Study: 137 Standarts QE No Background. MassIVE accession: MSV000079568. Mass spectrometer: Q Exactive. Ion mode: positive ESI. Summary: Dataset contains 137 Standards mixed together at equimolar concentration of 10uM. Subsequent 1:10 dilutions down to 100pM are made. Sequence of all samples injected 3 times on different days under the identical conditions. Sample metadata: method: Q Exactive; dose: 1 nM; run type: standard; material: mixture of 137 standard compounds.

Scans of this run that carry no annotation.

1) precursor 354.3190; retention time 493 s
tall (above 20% of base peak): 75.0268 / 77.0060 / 79.0217 / 93.0372 / 95.0165 / 107.0527 / 117.0734 / 131.0889 / 147.0836 / 313.2915 | medium (5-20%): 97.1018 / 99.0629 / 113.0785 / 121.0681 / 135.0839 / 145.1041 / 149.0998 / 331.3033

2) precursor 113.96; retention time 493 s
tall (above 20% of base peak): 90.9483 | medium (5-20%): 79.0550 / 91.0011 / 96.0813 / 108.9586 | short (below 5%): 91.0579 / 97.0766 / 100.0066

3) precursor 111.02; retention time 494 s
tall (above 20% of base peak): 88.0048 / 97.0100 | short (below 5%): 78.9996 / 87.0046 / 93.0704 / 94.0655 / 106.0152

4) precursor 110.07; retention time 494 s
tall (above 20% of base peak): 77.9994 / 87.0046 / 110.0717 | medium (5-20%): 96.0098 | short (below 5%): 85.0074 / 90.9482 / 93.0047

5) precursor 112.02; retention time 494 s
tall (above 20% of base peak): 89.0026 / 98.0078 | medium (5-20%): 79.9975 / 85.0768 | short (below 5%): 88.0050 / 88.9532 / 95.0611 / 97.0102

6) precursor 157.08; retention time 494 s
tall (above 20% of base peak): 115.9645 / 157.0839 | medium (5-20%): 79.9612 / 81.0704 / 83.0861 / 89.1087 / 93.0705 / 95.0863 / 97.1018 / 121.1013 / 133.9739 / 139.1118

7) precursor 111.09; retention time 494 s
tall (above 20% of base peak): 88.0049 / 97.0101 / 111.0921 | short (below 5%): 78.9995 / 93.0704

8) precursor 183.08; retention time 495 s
tall (above 20% of base peak): 105.0340 / 113.9641 / 141.9586 / 155.9747 / 183.0805 | medium (5-20%): 90.9483 / 102.9488 / 131.9742 / 132.9590 / 137.9641 / 159.9693 / 177.9568 | short (below 5%): 95.0863 / 96.9381 / 97.9694 / 114.9486 / 148.9771 / 159.9459

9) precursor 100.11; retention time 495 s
tall (above 20% of base peak): 83.0862 / 88.0048 / 89.0026 / 98.0078 / 100.1126 | medium (5-20%): 85.0403 / 97.0101 | short (below 5%): 79.9974 / 82.0739 / 84.0530 / 98.0605

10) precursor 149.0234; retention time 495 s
tall (above 20% of base peak): 149.0235 | medium (5-20%): 121.0288 | short (below 5%): 81.0452 / 93.0706 / 112.0036 / 121.1015 / 121.9666 / 122.0714 / 130.0712 / 131.0502

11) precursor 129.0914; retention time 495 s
tall (above 20% of base peak): 83.0862 / 111.0809 / 112.0954 / 118.9679 / 129.0913 | medium (5-20%): 83.0500 / 83.0611 / 85.0767 / 86.0069 / 87.0924 / 88.0761 / 93.0705 / 101.0602 / 112.0760 / 118.0274

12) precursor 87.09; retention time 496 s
tall (above 20% of base peak): 87.0924 | short (below 5%): 77.9996

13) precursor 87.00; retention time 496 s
tall (above 20% of base peak): 77.9994

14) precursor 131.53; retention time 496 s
tall (above 20% of base peak): 88.0049 / 97.0101 | medium (5-20%): 78.9998 / 87.0047 / 90.9038 / 113.9640 / 115.9645 / 116.9721 / 121.9665 | short (below 5%): 86.0971 / 99.0140 / 100.0144 / 108.9146

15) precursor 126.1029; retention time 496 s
tall (above 20% of base peak): 85.0767 / 109.0765 / 126.1028 | medium (5-20%): 82.0658 / 83.0609 | short (below 5%): 79.9572 / 81.0455 / 84.0565 / 84.0691 / 84.0816 / 86.0846 / 90.9482 / 96.0816 / 98.0718 / 99.0931 / 113.0973 / 115.9644

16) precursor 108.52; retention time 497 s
tall (above 20% of base peak): 77.0017 / 81.0704 / 86.0070 | medium (5-20%): 79.0549 / 88.0045 | short (below 5%): 80.0584 / 81.0338 / 87.0722

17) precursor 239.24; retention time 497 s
tall (above 20% of base peak): 81.0706 / 83.0863 / 85.1019 / 95.0861 / 109.1017 | medium (5-20%): 97.1019 / 123.1171 | short (below 5%): 80.0891 / 127.8745 / 151.1486

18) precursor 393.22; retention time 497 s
tall (above 20% of base peak): 309.1512 / 311.1666 / 329.1773 / 347.1880 | medium (5-20%): 149.0234 / 150.0268 / 151.0288 / 307.1360 / 327.1619 | short (below 5%): 263.0944 / 325.1465 / 365.1982

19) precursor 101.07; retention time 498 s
tall (above 20% of base peak): 83.0498 / 89.0025 / 101.0714 | medium (5-20%): 84.0894 / 90.0014 / 98.0077 | short (below 5%): 83.0859 / 84.0451 / 84.0816 / 99.0067

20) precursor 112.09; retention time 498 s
tall (above 20% of base peak): 89.0026 / 98.0078 / 112.0874 | medium (5-20%): 85.0765 | short (below 5%): 79.9975 / 88.0047 / 88.9530 / 95.0610 / 97.0100 / 97.0768

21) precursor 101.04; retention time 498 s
tall (above 20% of base peak): 83.0498 / 89.0025 / 90.0013 / 98.0079 | medium (5-20%): 84.0450 / 84.0895 / 99.0067 | short (below 5%): 78.0552 / 83.0860 / 84.0691 / 84.0816 / 95.1038

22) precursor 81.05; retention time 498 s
tall (above 20% of base peak): 79.0549

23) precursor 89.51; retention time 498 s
tall (above 20% of base peak): 77.9994 / 87.0047 | medium (5-20%): 75.4967 | short (below 5%): 84.5019 / 87.5063

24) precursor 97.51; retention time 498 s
tall (above 20% of base peak): 77.0018 / 80.0500 / 81.0453 / 86.0070 | medium (5-20%): 82.0533 / 88.0046 | short (below 5%): 79.0548 / 90.9483

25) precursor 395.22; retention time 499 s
tall (above 20% of base peak): 116.9851 / 145.0159 / 158.9954 / 173.0108 / 174.9898 / 177.0056 / 185.0114 / 187.0262 / 189.0057 / 191.0209 / 195.0679 / 199.0255 / 203.0217 / 209.0838 / 313.1673 / 331.1784 / 349.1896 | medium (5-20%): 116.9721

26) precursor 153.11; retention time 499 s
tall (above 20% of base peak): 97.0654 / 110.0717 / 111.0921 / 112.0875 / 135.1167 / 136.0875 / 153.1136 | medium (5-20%): 83.0499 / 85.0767 / 93.0704 / 95.0498 / 95.0609 / 95.0861 / 107.0861 / 109.1019 / 111.0803 / 111.9689 / 121.0289

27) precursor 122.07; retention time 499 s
tall (above 20% of base peak): 81.0454 / 122.0716 | medium (5-20%): 82.0532 / 95.0611 | short (below 5%): 79.0296 / 79.9664 / 80.8885 / 96.0888

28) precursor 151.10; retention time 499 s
tall (above 20% of base peak): 107.0860 / 110.0718 / 111.0796 / 151.0980 | medium (5-20%): 95.0861 / 109.0650 / 109.1016 / 123.1171 / 124.0870 | short (below 5%): 81.0706 / 84.0561 / 93.0704 / 95.0497 / 105.0701 / 109.0766 / 123.0444 / 133.1015 / 134.0719

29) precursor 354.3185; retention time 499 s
tall (above 20% of base peak): 75.0268 / 77.0061 / 79.0217 / 93.0372 / 95.0165 / 107.0528 / 117.0734 / 131.0889 / 135.0837 / 147.0840 / 313.2921 | medium (5-20%): 97.1017 / 99.0630 / 111.1173 / 113.0784 / 121.0684 / 145.1046 / 295.2823

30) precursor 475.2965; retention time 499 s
tall (above 20% of base peak): 251.0467 / 307.1094 / 363.1721 | short (below 5%): 161.0020 / 280.9016 / 336.8516
